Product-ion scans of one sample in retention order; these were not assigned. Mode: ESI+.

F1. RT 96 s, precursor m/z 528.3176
abundant (over 50%): m/z 528.3151
less abundant (15 to 50%): m/z 387.2895
low abundance (up to 15%): m/z 469.2862 511.3100 313.2662 339.2938 511.3861 510.2849 498.7918 104.1071

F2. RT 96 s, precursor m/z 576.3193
abundant (over 50%): m/z 477.2137 435.1689 576.3182
less abundant (15 to 50%): m/z 229.0017
low abundance (up to 15%): m/z 379.1042 183.0419 100.1124 165.0306 518.3204 459.2527

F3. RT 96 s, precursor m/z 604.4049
abundant (over 50%): m/z 546.3528
low abundance (up to 15%): m/z 184.0729 519.3278 528.3406 587.4249 544.3204

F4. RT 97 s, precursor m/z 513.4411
abundant (over 50%): m/z 328.2060 327.2008
less abundant (15 to 50%): m/z 496.3936 133.0854 89.0606
low abundance (up to 15%): m/z 177.1121 134.0899 178.1164 221.1388 239.1506

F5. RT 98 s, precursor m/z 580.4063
abundant (over 50%): m/z 522.3544
less abundant (15 to 50%): m/z 184.0734
low abundance (up to 15%): m/z 580.4017 504.3461 563.3373

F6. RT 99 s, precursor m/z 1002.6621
abundant (over 50%): m/z 1002.6564
less abundant (15 to 50%): m/z 991.6732
low abundance (up to 15%): m/z 496.3381 518.3187 534.2947 754.9938 519.3181 104.1083 478.3289 497.3461

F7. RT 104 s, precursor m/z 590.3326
abundant (over 50%): m/z 435.1695 590.3364 491.2324
less abundant (15 to 50%): m/z 229.0021
low abundance (up to 15%): m/z 183.0407 379.1083 100.1122 165.0307

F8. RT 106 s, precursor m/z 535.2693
abundant (over 50%): m/z 535.2695
less abundant (15 to 50%): m/z 59.0626
low abundance (up to 15%): m/z 518.2610 414.9575 518.3813 363.1680 255.1551 119.0872 476.2155 104.1065

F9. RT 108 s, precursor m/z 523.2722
abundant (over 50%): m/z 184.0734 505.3480
less abundant (15 to 50%): m/z 185.0768 104.1078
low abundance (up to 15%): m/z 124.9993 340.2925 105.1110 86.0978 521.6893 446.2715

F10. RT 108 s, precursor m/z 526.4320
abundant (over 50%): m/z 526.4275
less abundant (15 to 50%): m/z 509.4011 327.2010
low abundance (up to 15%): m/z 133.0852 89.0610 177.1122 508.3621 467.2781 491.4089 104.1058

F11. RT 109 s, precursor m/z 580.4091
abundant (over 50%): m/z 522.3549
less abundant (15 to 50%): m/z 580.4071
low abundance (up to 15%): m/z 184.0727 504.3438 104.1081

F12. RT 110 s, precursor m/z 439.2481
abundant (over 50%): m/z 319.1943
less abundant (15 to 50%): m/z 439.2454 379.2166
low abundance (up to 15%): m/z 135.0808 320.1953

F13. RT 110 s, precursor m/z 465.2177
abundant (over 50%): m/z 235.1483
less abundant (15 to 50%): m/z 331.1469 465.2225 259.0138 220.1243 237.1644
low abundance (up to 15%): m/z 313.1356 448.3533 213.0514 197.0718

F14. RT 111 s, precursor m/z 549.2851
abundant (over 50%): m/z 549.2861
low abundance (up to 15%): m/z 532.2762 59.0628 184.0717 435.1692 437.1944 490.2374 119.0866 263.1276 493.2100

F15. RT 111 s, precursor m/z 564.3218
abundant (over 50%): m/z 564.3233
less abundant (15 to 50%): m/z 235.1482 331.1458 465.2208 340.2537 100.1123
low abundance (up to 15%): m/z 339.2533 237.1625 313.1364 223.1490

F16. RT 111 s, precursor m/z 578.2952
abundant (over 50%): m/z 435.1707
less abundant (15 to 50%): m/z 88.1139 457.1968 491.2292 229.0017 518.2493
low abundance (up to 15%): m/z 479.2059 520.3463 298.2755 379.0997

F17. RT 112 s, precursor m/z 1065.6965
abundant (over 50%): m/z 1065.6852
less abundant (15 to 50%): m/z 544.3392
low abundance (up to 15%): m/z 1005.5693 545.3423 485.2766 545.3665 1002.6577 516.2784 1029.5909 548.3122

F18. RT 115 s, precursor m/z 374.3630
abundant (over 50%): m/z 100.1136 374.3662
low abundance (up to 15%): m/z 83.0874 283.2765 155.1394 265.2527 55.0567 98.9836 339.2974 81.0732

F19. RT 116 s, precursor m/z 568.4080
abundant (over 50%): m/z 510.3551
low abundance (up to 15%): m/z 568.4096 184.0733 492.3440 104.1080

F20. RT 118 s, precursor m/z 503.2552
abundant (over 50%): m/z 503.2545 447.1938
less abundant (15 to 50%): m/z 313.1190
low abundance (up to 15%): m/z 444.2635 435.1683 227.0453 283.1123 133.0679 257.0604 369.1850

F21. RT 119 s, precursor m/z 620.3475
abundant (over 50%): m/z 620.3502
less abundant (15 to 50%): m/z 465.1788
low abundance (up to 15%): m/z 259.0141 521.2440 533.2795 213.0521 88.1131 132.1376 100.1130 184.0734

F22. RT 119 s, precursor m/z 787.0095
abundant (over 50%): m/z 532.3347
less abundant (15 to 50%): m/z 787.0093 473.2646
low abundance (up to 15%): m/z 510.3537 533.3315 104.1074

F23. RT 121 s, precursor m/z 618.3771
abundant (over 50%): m/z 531.2725 88.1135
less abundant (15 to 50%): m/z 119.0856 397.2018 88.0768
low abundance (up to 15%): m/z 263.1265 411.1814 133.0647 307.1169 235.1464

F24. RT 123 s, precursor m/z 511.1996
abundant (over 50%): m/z 184.0731 511.1975
less abundant (15 to 50%): m/z 493.3465 455.1346 185.0763 104.1075
low abundance (up to 15%): m/z 328.2909 105.1109 125.0005 86.0978

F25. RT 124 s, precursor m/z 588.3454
abundant (over 50%): m/z 433.1545 100.1127
low abundance (up to 15%): m/z 377.0917 532.2560 83.0866 244.9981 321.0312 489.2211

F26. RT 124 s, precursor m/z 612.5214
abundant (over 50%): m/z 577.4791 595.4936
less abundant (15 to 50%): m/z 559.4729 612.5201
low abundance (up to 15%): m/z 435.3478 405.3717 391.3598 375.3649 185.1190 403.3541

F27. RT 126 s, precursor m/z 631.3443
abundant (over 50%): m/z 532.2771
less abundant (15 to 50%): m/z 119.0862 100.1135 531.2754
low abundance (up to 15%): m/z 398.2055 101.1127 263.1281 397.2017 120.0894 133.0650

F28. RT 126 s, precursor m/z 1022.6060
abundant (over 50%): m/z 492.3443
less abundant (15 to 50%): m/z 1022.6109
low abundance (up to 15%): m/z 534.2728 433.1519

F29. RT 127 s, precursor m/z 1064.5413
abundant (over 50%): m/z 576.3284
less abundant (15 to 50%): m/z 531.2736

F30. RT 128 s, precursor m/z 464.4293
abundant (over 50%): m/z 171.1383 292.3008
less abundant (15 to 50%): m/z 464.4334 310.3118 446.3051 88.1138 429.3363
low abundance (up to 15%): m/z 447.3371 411.3238 401.3402

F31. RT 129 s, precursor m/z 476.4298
abundant (over 50%): m/z 476.4311
less abundant (15 to 50%): m/z 296.1969 100.1127 295.1943
low abundance (up to 15%): m/z 356.2180 355.2179 356.2508 416.2756 377.3189 83.0863

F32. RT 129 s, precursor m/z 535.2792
abundant (over 50%): m/z 535.2789 434.1571
less abundant (15 to 50%): m/z 433.1528 279.2285
low abundance (up to 15%): m/z 378.0927 490.2180 295.1954 377.0883 475.2786 355.2194

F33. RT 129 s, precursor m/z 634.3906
abundant (over 50%): m/z 574.4178
low abundance (up to 15%): m/z 531.2722 573.4114 535.2898 119.0859 103.0877 534.2872 101.1145 102.1284 532.2803

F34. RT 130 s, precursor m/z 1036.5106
abundant (over 50%): m/z 531.2711
less abundant (15 to 50%): m/z 1036.5087 548.3004
low abundance (up to 15%): m/z 397.1985 119.0856 307.1167 547.2740 411.1787

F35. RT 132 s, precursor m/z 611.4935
abundant (over 50%): m/z 551.4339 295.1943
low abundance (up to 15%): m/z 576.4652 355.2159 594.4787 553.2565 313.2049 558.4586

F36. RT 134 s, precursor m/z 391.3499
abundant (over 50%): m/z 149.0226 391.3547 59.0623
low abundance (up to 15%): m/z 167.0330 279.1607 308.2100 113.1314 71.0872 121.0280 374.3163

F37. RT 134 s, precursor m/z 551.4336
abundant (over 50%): m/z 551.4348 295.1940
less abundant (15 to 50%): m/z 534.2874
low abundance (up to 15%): m/z 119.0858 59.0631 120.0890 491.1435 491.2229 313.2059

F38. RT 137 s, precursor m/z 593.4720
abundant (over 50%): m/z 593.4780
low abundance (up to 15%): m/z 558.4586 575.4653 576.4687 533.3497 557.4548 100.1129 403.3633 279.2313 515.3420

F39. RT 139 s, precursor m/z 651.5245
abundant (over 50%): m/z 184.0732 651.5262
less abundant (15 to 50%): m/z 185.0758
low abundance (up to 15%): m/z 59.0630

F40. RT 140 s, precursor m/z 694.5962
abundant (over 50%): m/z 694.5961
low abundance (up to 15%): m/z 100.1129 579.5309 634.4411 577.4842 279.2310 83.0870 595.4869 677.5176 184.0728

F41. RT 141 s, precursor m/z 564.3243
abundant (over 50%): m/z 564.3249
less abundant (15 to 50%): m/z 331.1454 235.1476
low abundance (up to 15%): m/z 465.2171 220.1244 505.2514 237.1641 223.1501 100.1137 529.4244

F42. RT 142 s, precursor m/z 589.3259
abundant (over 50%): m/z 589.3264
less abundant (15 to 50%): m/z 59.0633
low abundance (up to 15%): m/z 531.2778 546.3544 587.4448

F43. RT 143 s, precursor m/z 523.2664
abundant (over 50%): m/z 523.2708 403.2148
less abundant (15 to 50%): m/z 505.4323
low abundance (up to 15%): m/z 59.0641 463.2245 184.0736 505.3486 487.4131 469.4137 505.3080

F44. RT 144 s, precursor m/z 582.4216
abundant (over 50%): m/z 524.3715
low abundance (up to 15%): m/z 582.4230 184.0736 506.3612 104.1081

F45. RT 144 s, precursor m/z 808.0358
abundant (over 50%): m/z 546.3527
less abundant (15 to 50%): m/z 808.0317 487.2808
low abundance (up to 15%): m/z 104.1095

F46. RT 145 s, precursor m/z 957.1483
abundant (over 50%): m/z 957.1411
less abundant (15 to 50%): m/z 546.3522 816.0091
low abundance (up to 15%): m/z 487.2828 617.1750 104.1084 616.1732 547.3647 901.4410 786.4708

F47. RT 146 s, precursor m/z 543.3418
abundant (over 50%): m/z 543.3438
low abundance (up to 15%): m/z 506.3586 104.1067 513.8082 341.3035 459.2077 504.7962 490.4262 506.2771 447.2149

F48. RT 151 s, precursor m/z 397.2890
abundant (over 50%): m/z 397.2914
less abundant (15 to 50%): m/z 119.0856
low abundance (up to 15%): m/z 263.1275 133.0650 337.1942 315.2206 135.0798 380.1971 296.1935 100.1084

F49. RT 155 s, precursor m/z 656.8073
abundant (over 50%): m/z 639.3121 637.3051
less abundant (15 to 50%): m/z 583.2472 656.8100 581.2422
low abundance (up to 15%): m/z 654.3320 640.3161 527.1846 582.2461 525.1810

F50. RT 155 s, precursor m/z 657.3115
abundant (over 50%): m/z 640.3157
less abundant (15 to 50%): m/z 584.2525 637.3063 638.3074
low abundance (up to 15%): m/z 583.2508 639.3107 581.2442 582.2469 528.1906 527.1869

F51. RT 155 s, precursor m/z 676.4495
abundant (over 50%): m/z 676.4568 616.1749
less abundant (15 to 50%): m/z 184.0725
low abundance (up to 15%): m/z 435.1720 637.3039 616.4229 638.3197 638.2954 654.3450 100.1116

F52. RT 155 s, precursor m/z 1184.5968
abundant (over 50%): m/z 531.2744
less abundant (15 to 50%): m/z 1184.6007
low abundance (up to 15%): m/z 548.3019 637.3024 397.2021 119.0858 411.1817

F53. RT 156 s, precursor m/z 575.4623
abundant (over 50%): m/z 575.4662
less abundant (15 to 50%): m/z 557.4540
low abundance (up to 15%): m/z 403.3561 515.3339 461.3643 531.2729 389.3408 539.4388 295.2311 100.1162

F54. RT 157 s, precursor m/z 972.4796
abundant (over 50%): m/z 637.3028
less abundant (15 to 50%): m/z 654.3300 972.4778 581.2410
low abundance (up to 15%): m/z 638.3073 525.1782

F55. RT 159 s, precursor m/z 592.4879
abundant (over 50%): m/z 557.4555 575.4662
less abundant (15 to 50%): m/z 592.4933 403.3588
low abundance (up to 15%): m/z 184.0727 539.4431 389.3381 475.3823 533.2784 443.3514

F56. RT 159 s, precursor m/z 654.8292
abundant (over 50%): m/z 637.3049
less abundant (15 to 50%): m/z 581.2437 638.3097
low abundance (up to 15%): m/z 525.1801 582.2477 337.0232 393.0865 469.1184 654.8348 526.1846

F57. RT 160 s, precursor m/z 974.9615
abundant (over 50%): m/z 637.3036 974.9575 659.2852
less abundant (15 to 50%): m/z 654.3317
low abundance (up to 15%): m/z 581.2383 638.3020 639.3174 966.4384 655.3339 638.3403

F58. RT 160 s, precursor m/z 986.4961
abundant (over 50%): m/z 682.3655 637.3090
less abundant (15 to 50%): m/z 986.4963 659.2908 581.2418 926.4059 924.3804 654.3301
low abundance (up to 15%): m/z 616.1733 617.1763

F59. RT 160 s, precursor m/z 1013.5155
abundant (over 50%): m/z 637.3049 736.4115 1013.5153
less abundant (15 to 50%): m/z 654.3323
low abundance (up to 15%): m/z 581.2436 659.2875 893.2751 100.1132 974.9103 377.2894

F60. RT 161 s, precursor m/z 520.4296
abundant (over 50%): m/z 503.4107
less abundant (15 to 50%): m/z 503.2286 467.3889 433.1571
low abundance (up to 15%): m/z 251.2000 239.1609 485.3996 184.0728 377.0929 279.2322

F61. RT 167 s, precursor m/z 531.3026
abundant (over 50%): m/z 119.0858
less abundant (15 to 50%): m/z 397.1992 133.0647 263.1277
low abundance (up to 15%): m/z 411.1804 307.1166 235.1463 243.1010 135.0805 261.1122

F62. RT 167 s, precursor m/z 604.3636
abundant (over 50%): m/z 604.3638
less abundant (15 to 50%): m/z 74.0975
low abundance (up to 15%): m/z 531.2662 559.3098 119.0857 531.2866 323.2828 517.2858 563.2350 544.4751

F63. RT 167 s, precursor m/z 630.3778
abundant (over 50%): m/z 630.3771 531.2732
less abundant (15 to 50%): m/z 100.1131 119.0860 397.2009
low abundance (up to 15%): m/z 263.1276 411.1803 133.0645 307.1166 83.0872

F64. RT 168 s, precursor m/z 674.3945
abundant (over 50%): m/z 674.3912
less abundant (15 to 50%): m/z 433.1523
low abundance (up to 15%): m/z 377.0901 100.1131 614.1793 184.0749 614.4106 616.1782 532.2582 557.4487

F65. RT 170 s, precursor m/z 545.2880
abundant (over 50%): m/z 545.2824
less abundant (15 to 50%): m/z 229.0035 435.1786 485.2957 321.2451
low abundance (up to 15%): m/z 528.3482 59.0619 100.1129 133.1074 485.2246

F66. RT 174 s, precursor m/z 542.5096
abundant (over 50%): m/z 525.4448 100.1133 507.4406
less abundant (15 to 50%): m/z 489.4275 461.4335 507.3162 507.3436 443.4171 471.4222 225.0090

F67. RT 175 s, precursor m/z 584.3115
abundant (over 50%): m/z 584.3158 539.2570
less abundant (15 to 50%): m/z 159.0796
low abundance (up to 15%): m/z 483.1935 567.4572 351.1942 231.0788 549.4484 175.0194 100.1121

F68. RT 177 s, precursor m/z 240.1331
abundant (over 50%): m/z 240.1348 127.0877
less abundant (15 to 50%): m/z 85.0412
low abundance (up to 15%): m/z 195.1233 198.0896 198.1258 223.1139 149.0242 156.0506 96.0831

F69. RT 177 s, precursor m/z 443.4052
abundant (over 50%): m/z 407.3885 443.4028
less abundant (15 to 50%): m/z 323.2274 383.2532 425.4041
low abundance (up to 15%): m/z 100.1116 309.2064 256.9944 408.3661 383.2711

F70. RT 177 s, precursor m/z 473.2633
abundant (over 50%): m/z 473.2622 88.1135 88.0769
low abundance (up to 15%): m/z 59.0623 456.2536 100.1139

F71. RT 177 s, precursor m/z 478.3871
abundant (over 50%): m/z 478.3848 88.1135
low abundance (up to 15%): m/z 450.2102 395.2324 88.0774 100.1084 461.3628 379.2270 355.0850 297.1260

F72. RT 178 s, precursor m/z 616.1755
abundant (over 50%): m/z 616.1770
low abundance (up to 15%): m/z 557.1639 581.5044 599.5109 199.0211 319.2729 281.2489 318.2794 299.2720 282.2560

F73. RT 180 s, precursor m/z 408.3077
abundant (over 50%): m/z 408.3067 250.1756 221.1750
less abundant (15 to 50%): m/z 149.0232 266.1712 391.2812 362.2998 406.2914
low abundance (up to 15%): m/z 206.1519 248.1614

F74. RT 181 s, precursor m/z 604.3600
abundant (over 50%): m/z 604.3580
less abundant (15 to 50%): m/z 587.3215 74.0979
low abundance (up to 15%): m/z 544.3856 531.2803 531.2574 119.0936 100.1149 545.2685 544.2209

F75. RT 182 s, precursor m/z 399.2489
abundant (over 50%): m/z 399.2542
less abundant (15 to 50%): m/z 299.1648 338.9724 199.0748
low abundance (up to 15%): m/z 256.9652 98.9835 381.3065 356.9799 57.0771 59.0626

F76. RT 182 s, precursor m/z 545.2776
abundant (over 50%): m/z 435.1722
less abundant (15 to 50%): m/z 229.0017
low abundance (up to 15%): m/z 183.0409 379.1012 165.0302 361.1085 119.0867

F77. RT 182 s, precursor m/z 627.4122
abundant (over 50%): m/z 219.1738
less abundant (15 to 50%): m/z 434.3748 610.4078
low abundance (up to 15%): m/z 433.3892 509.2072 166.0950 567.3945 165.0915 167.0742 432.3849

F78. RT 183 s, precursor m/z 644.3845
abundant (over 50%): m/z 644.3873
less abundant (15 to 50%): m/z 435.1696 545.2889 459.2796
low abundance (up to 15%): m/z 229.0030 100.1135 627.3933 397.2024 133.0849 133.0980

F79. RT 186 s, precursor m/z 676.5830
abundant (over 50%): m/z 676.5810 616.1772
less abundant (15 to 50%): m/z 330.2485
low abundance (up to 15%): m/z 100.1128 331.2497 616.4441 500.4359 368.2810 618.4685 616.4962

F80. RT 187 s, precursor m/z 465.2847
abundant (over 50%): m/z 405.2291 323.2249
low abundance (up to 15%): m/z 465.2831 430.2645 364.2539 383.2528 100.1142 383.2331 366.2010

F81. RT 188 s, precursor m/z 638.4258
abundant (over 50%): m/z 638.4258
less abundant (15 to 50%): m/z 59.0630
low abundance (up to 15%): m/z 593.3533 621.3148 582.2457 526.1918 475.3023 585.4816 184.0768 621.4392

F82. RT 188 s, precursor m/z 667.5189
abundant (over 50%): m/z 667.5187
less abundant (15 to 50%): m/z 323.2265 607.4977 309.2099
low abundance (up to 15%): m/z 383.2471 649.5047

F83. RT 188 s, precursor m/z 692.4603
abundant (over 50%): m/z 692.4645 593.3555
low abundance (up to 15%): m/z 363.1726 419.2357 475.2917 651.5693 632.4715 591.5079 307.1083 184.0714

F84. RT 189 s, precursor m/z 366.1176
abundant (over 50%): m/z 223.1070 282.1857 181.0601 279.1010 286.8839 223.1203 264.1064 88.1186 223.0690 349.2111

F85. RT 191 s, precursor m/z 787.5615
abundant (over 50%): m/z 443.2644 787.5602
less abundant (15 to 50%): m/z 727.5386 309.2104
low abundance (up to 15%): m/z 635.5054 383.2447 667.5179 401.2587 653.5007 184.0720

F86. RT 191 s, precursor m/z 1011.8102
abundant (over 50%): m/z 1011.8119 667.5192
low abundance (up to 15%): m/z 727.5411 309.2101 635.4923 653.4961 401.2600 951.7808

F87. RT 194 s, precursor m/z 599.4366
abundant (over 50%): m/z 220.1774 219.1740
less abundant (15 to 50%): m/z 221.1808
low abundance (up to 15%): m/z 582.3799 546.4957 526.3145

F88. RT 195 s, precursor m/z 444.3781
abundant (over 50%): m/z 444.3808
less abundant (15 to 50%): m/z 59.0630
low abundance (up to 15%): m/z 324.2295 100.1137 427.3087 399.2555 323.2267 384.2451 310.2122

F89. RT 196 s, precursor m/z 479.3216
abundant (over 50%): m/z 479.3252
less abundant (15 to 50%): m/z 59.0635 88.1140
low abundance (up to 15%): m/z 88.0785 89.1164 89.0798 100.1124 358.9537 149.0218 380.2478

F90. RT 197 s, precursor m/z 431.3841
abundant (over 50%): m/z 431.3790
less abundant (15 to 50%): m/z 244.1910
low abundance (up to 15%): m/z 228.1918 227.1652 413.3361 349.2398 244.2551 181.1624 161.0261 223.0514

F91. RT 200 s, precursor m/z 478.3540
abundant (over 50%): m/z 88.1137
less abundant (15 to 50%): m/z 88.0764

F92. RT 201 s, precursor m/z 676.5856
abundant (over 50%): m/z 676.5859
less abundant (15 to 50%): m/z 100.1117
low abundance (up to 15%): m/z 616.1780 616.4274 577.4850 559.4677 557.1570 286.3106 184.0745 83.0870

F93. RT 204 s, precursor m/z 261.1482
abundant (over 50%): m/z 98.9772 140.0003 99.9800
less abundant (15 to 50%): m/z 141.0033 158.9948 159.0343 160.0036 261.1446 54.9910 201.0610

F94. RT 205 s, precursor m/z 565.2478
abundant (over 50%): m/z 565.2500
less abundant (15 to 50%): m/z 509.1854
low abundance (up to 15%): m/z 223.0546 279.1127 453.1314 478.2068 215.1451 505.2940 241.0561 159.0783

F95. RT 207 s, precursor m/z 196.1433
abundant (over 50%): m/z 154.9763 113.9516
less abundant (15 to 50%): m/z 196.1467 154.0986 69.9615
low abundance (up to 15%): m/z 112.0523 71.9429 154.0520 179.1026 151.0926

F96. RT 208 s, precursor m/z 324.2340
abundant (over 50%): m/z 324.2324
less abundant (15 to 50%): m/z 279.0916 181.0596 223.1119 282.1788
low abundance (up to 15%): m/z 112.0717 242.2454 139.0161 181.0990 100.1149

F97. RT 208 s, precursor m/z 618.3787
abundant (over 50%): m/z 88.1116 531.2742
less abundant (15 to 50%): m/z 397.2007
low abundance (up to 15%): m/z 88.0775 119.0891 411.1743 573.4091 397.1717 573.2993 307.1181

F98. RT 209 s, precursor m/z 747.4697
abundant (over 50%): m/z 747.4728 618.3140 674.3826 506.1875
less abundant (15 to 50%): m/z 562.2499 177.0909 730.4438
low abundance (up to 15%): m/z 294.1056 730.4144 178.0972

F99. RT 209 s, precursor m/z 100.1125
abundant (over 50%): m/z 55.0576 83.0876 100.1140
low abundance (up to 15%): m/z 53.0417

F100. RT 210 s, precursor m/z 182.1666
abundant (over 50%): m/z 182.1635
less abundant (15 to 50%): m/z 84.0797 101.1097
low abundance (up to 15%): m/z 140.1183 166.9890 141.1351 99.0893 123.0913 98.0750

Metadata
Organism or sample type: Homo sapiens
Run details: clinical group: healthy control; material: plasma; method: reversed-phase LC-MS, positive mode, QTOF; treatment: rest
Title: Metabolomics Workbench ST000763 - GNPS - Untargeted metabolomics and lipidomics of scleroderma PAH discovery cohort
